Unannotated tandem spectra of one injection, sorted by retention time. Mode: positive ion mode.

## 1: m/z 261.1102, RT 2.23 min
<peaks>
* peak 261.1141 100
* peak 227.1646 63
* peak 83.0497 46
* peak 254.8929 42
* peak 169.0965 41
* peak 227.2005 41
* peak 225.1556 38
</peaks>

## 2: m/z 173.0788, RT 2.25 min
<peaks>
* peak 173.0804 100
* peak 131.9259 32
* peak 131.0847 20
* peak 112.9543 19
* peak 128.0255 18
</peaks>

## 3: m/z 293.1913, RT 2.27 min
<peaks>
* peak 202.1087 100
* peak 204.0537 45
* peak 267.0697 43
* peak 183.0989 40
* peak 219.1170 40
* peak 145.0487 39
* peak 161.0613 37
* peak 101.0582 33
* peak 158.9040 31
* peak 147.0789 30
* peak 284.1902 30
* peak 102.0900 28
* peak 191.1340 25
* peak 244.7783 22
* peak 242.9281 16
* peak 203.1064 15
</peaks>

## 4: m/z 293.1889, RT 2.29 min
<peaks>
* peak 243.1481 100
* peak 270.0996 96
* peak 202.1160 85
* peak 206.1491 67
* peak 232.9321 66
* peak 161.0008 63
* peak 176.9589 55
* peak 271.0512 55
* peak 247.1603 49
* peak 193.1318 16
</peaks>

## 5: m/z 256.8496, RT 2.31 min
<peaks>
* peak 143.0946 100
* peak 202.1095 50
* peak 256.8480 47
* peak 183.1071 46
* peak 123.1159 45
* peak 200.2017 44
* peak 193.1362 42
* peak 139.1297 42
* peak 145.0440 40
* peak 83.0823 40
* peak 78.9068 39
* peak 85.0728 39
* peak 167.1425 38
* peak 89.0588 37
* peak 158.0482 36
* peak 195.1262 36
* peak 102.0841 32
* peak 163.0760 29
* peak 216.9567 29
* peak 246.1520 29
* peak 141.0001 28
* peak 203.1150 27
* peak 239.1474 26
</peaks>

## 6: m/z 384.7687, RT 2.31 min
<peaks>
* peak 384.7731 100
* peak 335.7275 56
* peak 114.8616 48
* peak 356.7432 44
* peak 216.9157 44
* peak 311.2260 36
* peak 332.2253 33
* peak 359.2068 33
* peak 102.0901 30
* peak 245.1425 29
* peak 341.2429 23
* peak 374.7704 5
</peaks>

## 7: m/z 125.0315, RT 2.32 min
<peaks>
* peak 125.0291 100
* peak 104.0315 77
* peak 93.0306 44
</peaks>

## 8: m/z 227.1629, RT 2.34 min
<peaks>
* peak 149.0576 100
* peak 105.0417 61
* peak 205.9239 59
* peak 203.0017 54
* peak 211.1255 50
* peak 183.0264 50
* peak 144.9913 48
* peak 212.1000 38
* peak 211.0995 37
* peak 185.1167 13
</peaks>

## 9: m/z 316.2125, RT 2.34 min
<peaks>
* peak 149.0576 100
* peak 163.0404 59
* peak 150.0667 56
* peak 282.2066 54
* peak 253.9478 53
* peak 293.0080 53
* peak 274.8975 46
* peak 291.7299 43
* peak 273.0713 41
* peak 116.9612 41
* peak 111.0796 36
* peak 248.0864 35
* peak 297.2393 32
* peak 228.1182 28
</peaks>

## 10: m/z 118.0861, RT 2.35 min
<peaks>
* peak 118.0869 100
* peak 89.9654 19
* peak 112.8866 18
* peak 91.0510 17
</peaks>

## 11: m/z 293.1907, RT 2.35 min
<peaks>
* peak 293.1912 100
* peak 193.1400 55
* peak 202.1074 25
* peak 102.0898 19
* peak 123.1167 14
* peak 81.0688 8
* peak 265.1566 7
* peak 156.8185 7
* peak 251.1771 7
* peak 275.2635 7
* peak 123.1380 6
* peak 145.0500 5
* peak 277.1798 5
* peak 262.1611 5
* peak 160.0589 5
* peak 162.0697 5
* peak 289.0807 5
* peak 202.8687 4
* peak 203.1179 4
* peak 176.1508 4
* peak 132.0675 4
* peak 161.1624 4
* peak 204.2329 4
* peak 228.1242 4
* peak 246.1489 4
* peak 266.3103 4
* peak 195.0929 3
* peak 196.0270 3
</peaks>

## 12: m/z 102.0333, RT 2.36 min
<peaks>
* peak 97.0278 100
* peak 88.0227 46
* peak 88.9744 6
</peaks>

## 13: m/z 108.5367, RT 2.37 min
<peaks>
* peak 86.0068 100
* peak 98.0159 95
* peak 87.0034 85
* peak 90.9505 56
* peak 96.0907 18
</peaks>

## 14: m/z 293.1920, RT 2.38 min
<peaks>
* peak 293.1924 100
* peak 193.1382 30
* peak 123.1188 22
* peak 228.1200 21
* peak 102.0941 21
* peak 250.9381 20
* peak 155.1104 19
* peak 271.1202 19
* peak 184.1685 18
* peak 124.1225 17
* peak 243.1484 17
* peak 131.0892 16
* peak 220.1896 16
* peak 171.1318 15
* peak 202.1147 14
* peak 241.1562 14
* peak 157.0452 14
* peak 204.1107 13
* peak 203.1009 12
* peak 91.0567 11
* peak 229.9896 11
* peak 269.0880 10
* peak 131.9259 6
* peak 290.8851 5
* peak 283.1592 4
* peak 132.0835 3
</peaks>

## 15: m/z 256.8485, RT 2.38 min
<peaks>
* peak 256.8480 100
* peak 193.1362 93
* peak 123.1185 88
* peak 102.0906 49
* peak 194.1445 33
* peak 239.1322 26
* peak 173.1165 26
* peak 131.0733 24
* peak 202.1063 23
* peak 184.1712 20
* peak 239.1522 20
* peak 105.0316 19
* peak 203.1151 18
* peak 124.1194 17
* peak 228.1242 16
* peak 178.9959 15
* peak 145.0488 15
* peak 221.1109 15
* peak 162.0773 14
* peak 241.1407 14
* peak 239.2336 13
* peak 206.8206 11
* peak 193.9534 7
* peak 251.2307 7
* peak 193.1016 6
* peak 193.1955 5
</peaks>

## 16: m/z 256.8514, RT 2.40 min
<peaks>
* peak 256.8485 100
* peak 193.1357 74
* peak 123.1188 49
* peak 202.1075 49
* peak 163.0685 38
* peak 184.1659 35
* peak 180.9240 29
* peak 102.0901 28
* peak 229.9776 27
* peak 223.1346 25
* peak 105.0316 23
* peak 203.1095 11
* peak 239.1415 11
* peak 255.1722 10
</peaks>

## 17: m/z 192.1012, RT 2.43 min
<peaks>
* peak 192.1017 100
* peak 181.0738 38
* peak 135.1166 33
* peak 169.9558 32
* peak 173.0800 30
* peak 151.9796 25
* peak 175.0944 23
* peak 128.9517 22
* peak 119.9449 17
* peak 175.1154 9
</peaks>

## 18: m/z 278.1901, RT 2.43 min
<peaks>
* peak 278.1900 100
* peak 239.0862 54
* peak 82.0455 52
* peak 97.0656 35
* peak 218.1091 35
* peak 182.9861 32
* peak 127.1139 31
* peak 219.1114 29
* peak 169.0861 27
* peak 123.0785 25
* peak 191.0848 23
* peak 233.1085 20
* peak 241.0945 16
* peak 105.1253 12
* peak 183.0372 6
</peaks>

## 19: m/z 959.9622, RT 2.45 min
<peaks>
* peak 959.9698 100
* peak 225.1226 37
* peak 140.0669 30
* peak 710.3652 30
* peak 132.9898 29
* peak 441.1563 26
* peak 828.7223 26
* peak 129.0533 26
* peak 941.4799 21
* peak 562.8721 20
* peak 568.0436 19
* peak 584.3055 19
* peak 634.0727 19
* peak 637.8276 19
* peak 672.8783 18
* peak 873.7145 18
* peak 876.1666 18
* peak 957.9843 17
* peak 565.0957 16
* peak 817.1968 16
* peak 509.7337 13
* peak 761.5260 13
* peak 596.6865 11
* peak 660.0176 3
</peaks>

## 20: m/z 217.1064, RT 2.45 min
<peaks>
* peak 129.0623 100
* peak 201.1818 94
* peak 113.0599 88
* peak 199.0277 87
* peak 111.0461 82
* peak 173.0799 71
* peak 125.1003 51
* peak 194.9680 46
</peaks>

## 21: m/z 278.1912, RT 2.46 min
<peaks>
* peak 278.1897 100
* peak 95.0801 42
* peak 117.0731 42
* peak 155.0783 32
* peak 233.1236 32
* peak 260.9587 32
* peak 149.0287 32
* peak 212.9898 25
</peaks>

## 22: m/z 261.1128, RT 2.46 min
<peaks>
* peak 261.1108 100
* peak 227.1674 45
* peak 243.0988 41
* peak 243.0709 34
* peak 151.1084 33
* peak 145.0991 31
* peak 219.0554 30
* peak 225.1763 27
* peak 225.1525 22
</peaks>

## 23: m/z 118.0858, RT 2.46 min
<peaks>
* peak 118.0850 100
* peak 95.0200 29
</peaks>

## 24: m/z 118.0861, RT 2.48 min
<peaks>
* peak 118.0855 100
* peak 106.8465 18
* peak 107.8537 11
</peaks>

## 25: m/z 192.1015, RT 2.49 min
<peaks>
* peak 192.1012 100
* peak 103.0767 15
* peak 156.0329 15
* peak 121.0884 11
* peak 149.9937 11
* peak 174.9681 8
</peaks>

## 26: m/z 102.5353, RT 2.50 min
<peaks>
* peak 88.0207 100
* peak 79.0166 67
* peak 97.0284 42
</peaks>

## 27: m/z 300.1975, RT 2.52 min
<peaks>
* peak 300.1983 100
* peak 202.1135 96
* peak 275.0164 73
* peak 258.2555 55
* peak 143.0971 49
* peak 260.9974 46
* peak 105.0337 44
* peak 203.1181 40
* peak 241.1317 38
* peak 245.1521 37
* peak 257.9042 36
* peak 227.1436 35
* peak 252.9226 34
* peak 123.1160 32
* peak 268.9252 27
* peak 280.9026 18
</peaks>

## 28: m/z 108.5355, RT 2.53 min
<peaks>
* peak 98.5133 100
* peak 87.0055 66
* peak 97.5159 60
* peak 86.5035 48
* peak 89.1040 24
* peak 88.5307 19
</peaks>

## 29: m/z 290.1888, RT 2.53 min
<peaks>
* peak 290.1891 100
* peak 202.1042 93
* peak 223.8236 81
* peak 243.1455 60
* peak 123.1168 54
* peak 97.9943 40
* peak 229.0441 35
* peak 143.0936 34
* peak 173.1245 34
* peak 193.1409 32
* peak 156.0752 31
* peak 272.1656 30
* peak 156.1000 28
* peak 245.1536 27
* peak 85.0674 26
* peak 238.8496 26
* peak 280.0703 25
* peak 144.0666 23
* peak 102.0906 21
* peak 251.0198 20
* peak 231.9718 19
* peak 261.0552 17
* peak 123.9844 16
* peak 253.1788 15
* peak 220.0866 11
* peak 225.8452 9
</peaks>

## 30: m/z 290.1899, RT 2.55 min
<peaks>
* peak 290.1866 100
* peak 223.8212 63
* peak 243.1424 50
* peak 202.1135 47
* peak 140.0670 45
* peak 173.1219 45
* peak 124.1173 40
* peak 146.0563 38
* peak 102.0922 38
* peak 115.0770 35
* peak 193.1349 33
* peak 244.1105 33
* peak 245.9340 33
* peak 123.1126 31
* peak 187.0041 31
* peak 220.9574 30
* peak 253.2104 29
* peak 277.9385 29
* peak 245.1498 28
* peak 254.9120 27
* peak 233.0691 25
* peak 258.1661 24
</peaks>

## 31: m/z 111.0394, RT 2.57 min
<peaks>
* peak 97.0292 100
* peak 87.0037 87
* peak 100.0337 78
* peak 88.0226 73
* peak 96.0089 69
* peak 93.0863 55
* peak 80.9292 38
* peak 96.1180 36
* peak 99.0341 28
* peak 99.0578 22
* peak 79.0146 20
* peak 108.0169 19
* peak 87.0461 18
* peak 99.9264 16
* peak 93.8898 15
</peaks>

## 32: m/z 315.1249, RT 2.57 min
<peaks>
* peak 149.0630 100
* peak 105.0336 34
* peak 297.2463 27
* peak 275.1581 27
* peak 246.9356 23
* peak 140.1422 21
* peak 281.0491 16
* peak 233.1145 14
* peak 298.9109 14
* peak 123.1159 13
* peak 298.8868 12
* peak 291.0717 10
* peak 104.0681 9
</peaks>

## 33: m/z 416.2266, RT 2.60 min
<peaks>
* peak 416.2224 100
* peak 124.1194 87
* peak 115.0428 53
* peak 211.0244 44
* peak 355.1343 41
* peak 217.1295 40
* peak 376.9597 38
* peak 397.2576 37
* peak 202.1134 37
* peak 375.2595 36
* peak 95.0278 35
* peak 123.1181 35
* peak 257.0683 35
* peak 228.1273 33
* peak 216.1201 31
* peak 323.2179 29
* peak 397.1071 23
* peak 275.1548 22
* peak 375.1054 22
* peak 369.0201 16
</peaks>

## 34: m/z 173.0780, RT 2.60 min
<peaks>
* peak 173.0768 100
* peak 149.9450 71
* peak 113.0980 59
* peak 157.0950 30
* peak 132.0013 12
</peaks>

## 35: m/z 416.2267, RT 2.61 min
<peaks>
* peak 416.2270 100
* peak 216.1252 45
* peak 202.1085 37
* peak 176.0928 27
* peak 159.0646 23
* peak 101.0203 21
* peak 414.2878 18
* peak 207.1038 17
* peak 266.9336 17
* peak 351.8900 16
* peak 383.0594 16
* peak 333.9053 15
* peak 399.8810 15
* peak 334.9195 14
* peak 121.1037 14
* peak 215.8075 13
* peak 242.1482 12
* peak 291.9066 12
* peak 353.9141 12
* peak 161.1574 11
* peak 166.8703 11
* peak 370.8516 10
* peak 166.9756 3
</peaks>

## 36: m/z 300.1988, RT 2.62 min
<peaks>
* peak 300.1983 100
* peak 202.1067 44
* peak 193.1353 34
* peak 123.1174 31
* peak 86.1120 25
* peak 243.1516 22
* peak 298.2205 22
* peak 195.1402 21
* peak 242.1358 21
* peak 162.0723 21
* peak 101.0323 19
* peak 102.0921 17
* peak 125.0758 16
* peak 276.9119 16
* peak 298.1930 16
* peak 122.9065 15
* peak 217.1266 15
* peak 192.0864 15
* peak 283.1928 10
* peak 105.0336 6
</peaks>

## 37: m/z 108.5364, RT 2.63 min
<peaks>
* peak 98.0100 100
* peak 96.0109 81
* peak 86.0050 69
* peak 77.9965 50
</peaks>

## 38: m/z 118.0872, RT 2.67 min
<peaks>
* peak 118.0872 100
* peak 87.0461 60
</peaks>

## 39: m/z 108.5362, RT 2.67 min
<peaks>
* peak 98.5119 100
* peak 105.0194 38
* peak 100.5195 33
* peak 97.5186 33
* peak 96.0129 29
* peak 78.0141 22
</peaks>

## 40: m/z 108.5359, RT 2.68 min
<peaks>
* peak 105.0184 100
* peak 87.0053 97
* peak 96.0090 94
* peak 86.9404 89
* peak 98.0140 71
* peak 89.9598 68
* peak 99.0955 45
* peak 96.0655 31
</peaks>

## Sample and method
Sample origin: Homo sapiens
Acquired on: maXis
Method: C18 reverse phase, ESI positive, maXis
Material: skin swab
Extract: ethanol-water (1:1)
Clinical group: healthy
Data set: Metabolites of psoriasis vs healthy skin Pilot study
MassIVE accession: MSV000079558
